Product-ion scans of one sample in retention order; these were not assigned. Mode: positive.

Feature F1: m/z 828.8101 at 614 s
MZ & relative abundance (%) \\
226.9510 & 100 \\
216.9239 & 48 \\
218.9214 & 23 \\
352.8937 & 22 \\
362.9200 & 22 \\
420.8842 & 21 \\
158.9648 & 17 \\
200.9496 & 15 \\
430.9158 & 15 \\
270.9786 & 11 \\

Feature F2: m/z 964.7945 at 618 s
MZ & relative abundance (%) \\
226.9491 & 100 \\
420.8933 & 35 \\
158.9676 & 28 \\
216.9260 & 27 \\
430.9077 & 23 \\
362.9278 & 21 \\
270.9778 & 17 \\
352.9022 & 16 \\
422.8847 & 13 \\
200.9564 & 13 \\

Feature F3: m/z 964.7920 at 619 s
MZ & relative abundance (%) \\
226.9527 & 100 \\
216.9208 & 26 \\
420.8893 & 20 \\
158.9645 & 16 \\
362.9262 & 14 \\
430.9081 & 14 \\
352.8896 & 14 \\
488.8694 & 14 \\
135.0029 & 10 \\
422.8797 & 10 \\

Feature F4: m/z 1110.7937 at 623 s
MZ & relative abundance (%) \\
226.9517 & 100 \\
430.9047 & 66 \\
498.9003 & 41 \\
362.9191 & 28 \\
566.8840 & 19 \\
158.9674 & 17 \\
702.8654 & 13 \\
352.9016 & 13 \\
294.9387 & 12 \\
499.8999 & 10 \\

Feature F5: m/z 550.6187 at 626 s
MZ & relative abundance (%) \\
158.9642 & 100 \\
299.3470 & 46 \\
218.9176 & 42 \\
208.9663 & 39 \\
216.9229 & 34 \\
162.0557 & 29 \\
298.3423 & 29 \\
134.0219 & 26 \\
299.1923 & 25 \\

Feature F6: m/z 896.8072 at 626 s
MZ & relative abundance (%) \\
226.9504 & 100 \\
216.9221 & 31 \\
420.8879 & 17 \\
158.9636 & 15 \\
362.9255 & 14 \\
354.8878 & 14 \\
294.9360 & 12 \\
430.9057 & 11 \\
135.0015 & 10 \\
352.8975 & 10 \\

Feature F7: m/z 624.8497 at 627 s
MZ & relative abundance (%) \\
622.0362 & 100 \\
226.9530 & 99 \\
158.9652 & 63 \\
216.9242 & 52 \\
623.0316 & 24 \\
540.0178 & 18 \\
477.9843 & 17 \\
218.9196 & 17 \\
475.9914 & 11 \\
393.9600 & 9 \\

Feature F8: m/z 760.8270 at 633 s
MZ & relative abundance (%) \\
226.9517 & 100 \\
216.9202 & 35 \\
352.8906 & 16 \\
294.9388 & 14 \\
218.9160 & 12 \\
184.0777 & 9 \\
158.9652 & 8 \\
421.2285 & 7 \\
420.8863 & 7 \\
200.9557 & 6 \\

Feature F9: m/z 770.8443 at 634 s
MZ & relative abundance (%) \\
226.9503 & 100 \\
158.9630 & 20 \\
294.9358 & 14 \\
362.9284 & 13 \\
430.9115 & 8 \\
226.8922 & 3 \\
227.9498 & 3 \\
260.9448 & 2 \\
176.9717 & 2 \\

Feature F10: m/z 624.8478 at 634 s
MZ & relative abundance (%) \\
622.0252 & 100 \\
226.9507 & 89 \\
216.9231 & 43 \\
623.0303 & 29 \\
158.9641 & 27 \\
218.9194 & 22 \\
540.0189 & 19 \\
200.9566 & 15 \\
421.2396 & 13 \\
539.9914 & 12 \\

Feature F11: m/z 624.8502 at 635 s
MZ & relative abundance (%) \\
622.0295 & 100 \\
216.9216 & 65 \\
226.9505 & 48 \\
158.9639 & 35 \\
623.0291 & 34 \\
540.0019 & 17 \\
421.2431 & 14 \\
218.9192 & 11 \\
455.9834 & 10 \\
477.9733 & 9 \\

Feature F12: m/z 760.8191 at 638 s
MZ & relative abundance (%) \\
226.9519 & 100 \\
216.9238 & 55 \\
184.0712 & 27 \\
158.9656 & 22 \\
218.9230 & 16 \\
352.8997 & 15 \\
200.9538 & 11 \\
270.9756 & 10 \\
421.2348 & 9 \\
352.8611 & 8 \\

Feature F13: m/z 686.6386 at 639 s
MZ & relative abundance (%) \\
686.6376 & 100 \\
226.9475 & 25 \\
158.9641 & 17 \\
216.9168 & 11 \\
176.0726 & 10 \\
218.9218 & 7 \\
135.0019 & 6 \\
270.9785 & 6 \\
346.9708 & 6 \\
259.9626 & 6 \\

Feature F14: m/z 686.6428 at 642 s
MZ & relative abundance (%) \\
686.6450 & 100 \\
226.9521 & 20 \\
158.9681 & 13 \\
270.9583 & 10 \\
135.0004 & 9 \\
243.9341 & 8 \\
200.9472 & 7 \\
276.9350 & 7 \\
421.2107 & 7 \\
337.9508 & 6 \\

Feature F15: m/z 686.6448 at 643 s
MZ & relative abundance (%) \\
686.6425 & 100 \\
226.9537 & 17 \\
280.9985 & 11 \\
200.9545 & 11 \\
158.9542 & 8 \\
176.0508 & 7 \\
260.9501 & 7 \\
336.9252 & 6 \\
218.9279 & 6 \\
415.0210 & 6 \\

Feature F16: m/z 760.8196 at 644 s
MZ & relative abundance (%) \\
226.9515 & 100 \\
216.9224 & 46 \\
158.9637 & 26 \\
352.8968 & 16 \\
430.9176 & 12 \\
200.9566 & 11 \\
218.9200 & 8 \\
184.0713 & 8 \\
284.9669 & 7 \\
227.9576 & 7 \\

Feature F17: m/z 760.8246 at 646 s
MZ & relative abundance (%) \\
226.9538 & 100 \\
216.9248 & 46 \\
158.9719 & 25 \\
184.0767 & 18 \\
421.2322 & 18 \\
218.9260 & 18 \\
270.9796 & 15 \\
226.9190 & 11 \\
352.8867 & 10 \\
362.9333 & 9 \\

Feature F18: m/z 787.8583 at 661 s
MZ & relative abundance (%) \\
226.9521 & 100 \\
184.0719 & 20 \\
244.9790 & 20 \\
158.9707 & 19 \\
176.0634 & 14 \\
243.9463 & 14 \\
135.0045 & 10 \\
270.9711 & 10 \\
430.8951 & 8 \\
310.9245 & 8 \\

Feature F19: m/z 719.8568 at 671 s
MZ & relative abundance (%) \\
226.9513 & 100 \\
176.0674 & 19 \\
158.9673 & 17 \\
244.9735 & 14 \\
351.2148 & 12 \\
175.0313 & 11 \\
243.9399 & 9 \\
312.9978 & 8 \\
243.9214 & 7 \\
464.9036 & 7 \\

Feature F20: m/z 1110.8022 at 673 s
MZ & relative abundance (%) \\
226.9499 & 100 \\
430.9126 & 79 \\
362.9253 & 59 \\
498.8940 & 31 \\
566.8914 & 30 \\
294.9410 & 22 \\
702.8629 & 15 \\
499.9044 & 12 \\
634.8862 & 11 \\
158.9650 & 10 \\

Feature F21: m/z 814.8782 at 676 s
MZ & relative abundance (%) \\
270.9785 & 100 \\
226.9543 & 61 \\
135.0038 & 33 \\
200.9491 & 23 \\
184.0733 & 19 \\
362.9206 & 18 \\
336.9246 & 16 \\
406.9507 & 14 \\
158.9624 & 11 \\
269.9939 & 11 \\

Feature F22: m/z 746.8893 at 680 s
MZ & relative abundance (%) \\
270.9764 & 100 \\
200.9533 & 53 \\
226.9504 & 31 \\
135.0035 & 28 \\
158.9625 & 9 \\
336.9187 & 6 \\
218.9247 & 6 \\
268.9369 & 6 \\
176.0669 & 5 \\
406.9380 & 5 \\

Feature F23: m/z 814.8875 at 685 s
MZ & relative abundance (%) \\
270.9804 & 100 \\
226.9533 & 49 \\
200.9540 & 28 \\
134.9938 & 27 \\
158.9634 & 22 \\
362.9315 & 16 \\
474.9415 & 13 \\
294.9413 & 11 \\
271.9724 & 10 \\
406.9583 & 10 \\

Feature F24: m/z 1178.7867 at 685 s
MZ & relative abundance (%) \\
430.9135 & 100 \\
226.9529 & 72 \\
498.8980 & 43 \\
362.9253 & 40 \\
566.8839 & 37 \\
634.8826 & 28 \\
770.8612 & 20 \\
702.8544 & 18 \\
294.9387 & 12 \\
838.8012 & 10 \\

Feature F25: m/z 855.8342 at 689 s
MZ & relative abundance (%) \\
226.9528 & 100 \\
243.9442 & 21 \\
294.9421 & 21 \\
362.9295 & 20 \\
270.9785 & 19 \\
430.9033 & 14 \\
312.0398 & 12 \\
135.0064 & 11 \\
158.9633 & 10 \\
447.8737 & 10 \\

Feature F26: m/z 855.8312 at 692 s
MZ & relative abundance (%) \\
226.9494 & 100 \\
312.0337 & 17 \\
158.9616 & 17 \\
362.9323 & 13 \\
243.9407 & 12 \\
379.9135 & 10 \\
176.0659 & 10 \\
270.9807 & 9 \\
362.8987 & 9 \\
298.0206 & 8 \\

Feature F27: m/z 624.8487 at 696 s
MZ & relative abundance (%) \\
622.0273 & 100 \\
226.9512 & 20 \\
623.0322 & 17 \\
158.9643 & 12 \\
622.9810 & 10 \\
270.9785 & 10 \\
216.9209 & 9 \\
421.2052 & 9 \\
200.9528 & 8 \\
135.0000 & 8 \\

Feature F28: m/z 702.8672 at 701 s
MZ & relative abundance (%) \\
226.9518 & 100 \\
158.9643 & 23 \\
700.6616 & 16 \\
362.9208 & 8 \\
227.9536 & 6 \\
294.9300 & 4 \\
430.9030 & 3 \\
226.8815 & 3 \\

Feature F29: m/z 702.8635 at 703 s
MZ & relative abundance (%) \\
226.9516 & 100 \\
158.9644 & 37 \\
700.6555 & 26 \\
362.9211 & 10 \\
294.9402 & 8 \\
227.9487 & 6 \\
430.9304 & 4 \\
700.4961 & 3 \\
162.0456 & 2 \\

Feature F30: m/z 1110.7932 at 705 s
MZ & relative abundance (%) \\
226.9523 & 100 \\
430.9114 & 44 \\
362.9245 & 37 \\
498.8877 & 18 \\
158.9609 & 17 \\
566.8868 & 16 \\
294.9382 & 16 \\
566.8380 & 10 \\
702.8661 & 9 \\
634.8758 & 8 \\

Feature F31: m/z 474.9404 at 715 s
MZ & relative abundance (%) \\
135.0025 & 100 \\
204.0619 & 24 \\
136.0040 & 16 \\
134.0183 & 14 \\
270.9847 & 14 \\
133.9823 & 8 \\
205.0581 & 6 \\
204.0889 & 6 \\
184.9807 & 6 \\
339.1916 & 6 \\

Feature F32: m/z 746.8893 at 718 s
MZ & relative abundance (%) \\
270.9766 & 100 \\
135.0011 & 43 \\
200.9530 & 42 \\
226.9514 & 40 \\
336.9289 & 15 \\
270.0016 & 12 \\
158.9607 & 9 \\
158.9402 & 7 \\
474.9502 & 7 \\
406.9431 & 6 \\

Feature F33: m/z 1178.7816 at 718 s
MZ & relative abundance (%) \\
226.9518 & 100 \\
430.9202 & 86 \\
498.8999 & 48 \\
362.9266 & 44 \\
294.9433 & 27 \\
566.8935 & 25 \\
634.8754 & 20 \\
158.9657 & 19 \\
702.8683 & 19 \\
770.8624 & 17 \\

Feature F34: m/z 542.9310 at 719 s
MZ & relative abundance (%) \\
135.0027 & 100 \\
200.9521 & 20 \\
270.9675 & 16 \\
226.9501 & 11 \\
184.9723 & 10 \\
136.0017 & 9 \\
134.0230 & 8 \\
158.0227 & 8 \\
204.0573 & 6 \\
137.0090 & 6 \\

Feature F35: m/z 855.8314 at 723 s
MZ & relative abundance (%) \\
226.9506 & 100 \\
176.0696 & 21 \\
362.9326 & 18 \\
135.0038 & 16 \\
243.9412 & 15 \\
430.9243 & 14 \\
158.9626 & 13 \\
243.9236 & 11 \\
270.9785 & 11 \\
448.0117 & 11 \\

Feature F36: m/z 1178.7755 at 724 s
MZ & relative abundance (%) \\
226.9510 & 100 \\
430.9113 & 71 \\
498.8990 & 50 \\
566.8924 & 37 \\
362.9231 & 32 \\
362.8880 & 18 \\
158.9637 & 16 \\
702.8670 & 15 \\
770.8528 & 14 \\
634.8661 & 13 \\

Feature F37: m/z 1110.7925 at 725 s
MZ & relative abundance (%) \\
226.9465 & 100 \\
430.9099 & 66 \\
498.9034 & 48 \\
362.9309 & 44 \\
566.8898 & 26 \\
158.9646 & 18 \\
634.8717 & 16 \\
294.9296 & 13 \\
162.0505 & 9 \\
200.9545 & 8 \\

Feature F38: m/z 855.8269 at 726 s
MZ & relative abundance (%) \\
226.9498 & 100 \\
243.9396 & 29 \\
362.9274 & 26 \\
158.9588 & 25 \\
270.9756 & 22 \\
200.9499 & 17 \\
447.8874 & 16 \\
216.9224 & 14 \\
430.9081 & 13 \\
294.9462 & 10 \\

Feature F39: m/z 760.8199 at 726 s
MZ & relative abundance (%) \\
226.9516 & 100 \\
216.9226 & 42 \\
158.9645 & 19 \\
184.0773 & 15 \\
200.9508 & 14 \\
352.8943 & 11 \\
294.9390 & 11 \\
218.9210 & 9 \\
421.2246 & 9 \\
270.9767 & 8 \\

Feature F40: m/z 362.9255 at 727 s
MZ & relative abundance (%) \\
158.9652 & 100 \\
226.9564 & 19 \\
361.1458 & 11 \\
361.1974 & 6 \\
132.0927 & 5 \\

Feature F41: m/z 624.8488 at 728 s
MZ & relative abundance (%) \\
622.0277 & 100 \\
226.9508 & 54 \\
158.9647 & 28 \\
540.0133 & 24 \\
216.9241 & 22 \\
623.0337 & 20 \\
200.9526 & 13 \\
218.9215 & 10 \\
158.9409 & 7 \\
226.9140 & 7 \\

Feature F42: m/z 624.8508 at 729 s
MZ & relative abundance (%) \\
622.0337 & 100 \\
226.9531 & 53 \\
623.0245 & 34 \\
540.0127 & 27 \\
158.9645 & 26 \\
200.9529 & 26 \\
216.9243 & 25 \\
539.9694 & 13 \\
477.9822 & 12 \\
218.9226 & 11 \\

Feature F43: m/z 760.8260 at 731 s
MZ & relative abundance (%) \\
184.0728 & 100 \\
226.9524 & 66 \\
216.9252 & 25 \\
158.9655 & 16 \\
200.9510 & 15 \\
218.9190 & 10 \\
362.9158 & 9 \\
420.8839 & 8 \\
336.9275 & 7 \\
352.8976 & 6 \\

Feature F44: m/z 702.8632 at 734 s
MZ & relative abundance (%) \\
226.9507 & 100 \\
158.9643 & 25 \\
362.9268 & 12 \\
227.9570 & 5 \\
430.9119 & 4 \\
294.9366 & 3 \\

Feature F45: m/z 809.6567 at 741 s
MZ & relative abundance (%) \\
184.0734 & 100 \\
146.9805 & 50 \\
626.5941 & 32 \\
750.5720 & 23 \\
226.9514 & 21 \\
200.9421 & 21 \\
336.9300 & 16 \\
627.5447 & 16 \\
208.0048 & 12 \\
627.4977 & 11 \\

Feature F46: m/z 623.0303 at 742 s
MZ & relative abundance (%) \\
623.0333 & 100 \\
540.0103 & 98 \\
477.9854 & 46 \\
393.9716 & 30 \\
558.0122 & 29 \\
455.9862 & 25 \\
413.9773 & 20 \\
415.9734 & 20 \\
475.9937 & 19 \\
541.0078 & 16 \\

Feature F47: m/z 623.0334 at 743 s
MZ & relative abundance (%) \\
540.0044 & 100 \\
623.0338 & 91 \\
477.9862 & 50 \\
558.0160 & 30 \\
455.9879 & 23 \\
393.9713 & 22 \\
415.9673 & 17 \\
475.9951 & 17 \\
413.9796 & 15 \\
540.9990 & 14 \\

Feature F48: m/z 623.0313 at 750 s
MZ & relative abundance (%) \\
540.0046 & 100 \\
623.0297 & 90 \\
477.9893 & 46 \\
558.0174 & 43 \\
393.9715 & 26 \\
455.9894 & 26 \\
475.9937 & 24 \\
415.9711 & 19 \\
331.9514 & 15 \\
413.9798 & 15 \\

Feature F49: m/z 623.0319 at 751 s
MZ & relative abundance (%) \\
540.0046 & 100 \\
623.0318 & 98 \\
477.9880 & 44 \\
558.0156 & 36 \\
475.9930 & 30 \\
455.9848 & 26 \\
393.9689 & 25 \\
413.9784 & 18 \\
415.9716 & 18 \\
331.9510 & 15 \\

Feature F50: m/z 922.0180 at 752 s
MZ & relative abundance (%) \\
922.0120 & 100 \\
301.1401 & 13 \\
622.0137 & 6 \\
790.9886 & 5 \\
506.7386 & 4 \\
724.7611 & 4 \\
724.6375 & 4 \\
783.0198 & 4 \\

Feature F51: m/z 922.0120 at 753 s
MZ & relative abundance (%) \\
922.0110 & 100 \\
301.1450 & 25 \\
302.1448 & 8 \\
693.2667 & 6 \\
268.0303 & 5 \\
622.0192 & 5 \\
779.6021 & 5 \\
749.5341 & 5 \\
413.6796 & 5 \\

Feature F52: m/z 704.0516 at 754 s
MZ & relative abundance (%) \\
644.0065 & 100 \\
643.9184 & 21 \\
645.0101 & 17 \\
601.9858 & 12 \\
643.8643 & 11 \\
622.0265 & 8 \\
597.4464 & 7 \\
603.0332 & 6 \\
143.1137 & 6 \\
525.5717 & 6 \\

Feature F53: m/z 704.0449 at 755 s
MZ & relative abundance (%) \\
644.0096 & 100 \\
645.0121 & 14 \\
643.8901 & 12 \\
622.0239 & 6 \\
643.8392 & 5 \\
601.9963 & 5 \\
571.8607 & 5 \\
621.9817 & 5 \\
186.9424 & 4 \\
115.8829 & 4 \\

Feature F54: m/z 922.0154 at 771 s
MZ & relative abundance (%) \\
922.0195 & 100 \\
301.1432 & 15 \\
790.0198 & 4 \\
433.9440 & 3 \\
677.9625 & 3 \\
678.9360 & 2 \\
762.9106 & 2 \\
789.9459 & 2 \\
246.9051 & 2 \\

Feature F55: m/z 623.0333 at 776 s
MZ & relative abundance (%) \\
540.0062 & 100 \\
623.0325 & 95 \\
477.9890 & 41 \\
558.0169 & 35 \\
393.9696 & 26 \\
475.9937 & 25 \\
455.9841 & 21 \\
415.9696 & 16 \\
331.9569 & 14 \\
413.9753 & 14 \\

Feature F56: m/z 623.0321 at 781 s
MZ & relative abundance (%) \\
623.0328 & 100 \\
540.0060 & 99 \\
477.9901 & 39 \\
558.0160 & 32 \\
475.9952 & 22 \\
393.9740 & 22 \\
455.9895 & 22 \\
415.9722 & 15 \\
413.9751 & 14 \\
331.9533 & 13 \\

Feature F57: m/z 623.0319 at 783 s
MZ & relative abundance (%) \\
540.0060 & 100 \\
623.0309 & 95 \\
477.9890 & 39 \\
558.0157 & 32 \\
393.9710 & 22 \\
475.9913 & 20 \\
455.9904 & 19 \\
413.9759 & 17 \\
541.0063 & 12 \\
331.9536 & 12 \\

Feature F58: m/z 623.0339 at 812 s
MZ & relative abundance (%) \\
623.0322 & 100 \\
540.0061 & 99 \\
477.9891 & 37 \\
558.0156 & 33 \\
475.9943 & 23 \\
393.9710 & 23 \\
455.9871 & 19 \\
413.9782 & 15 \\
415.9707 & 13 \\
541.0074 & 11 \\

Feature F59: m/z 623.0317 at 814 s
MZ & relative abundance (%) \\
540.0062 & 100 \\
623.0327 & 81 \\
477.9887 & 37 \\
558.0150 & 33 \\
475.9970 & 22 \\
455.9862 & 20 \\
393.9679 & 19 \\
415.9760 & 15 \\
413.9774 & 14 \\
331.9544 & 13 \\

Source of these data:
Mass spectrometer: maXis
Run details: method: positive mode LC-MS/MS, maXis; run type: blank
Study: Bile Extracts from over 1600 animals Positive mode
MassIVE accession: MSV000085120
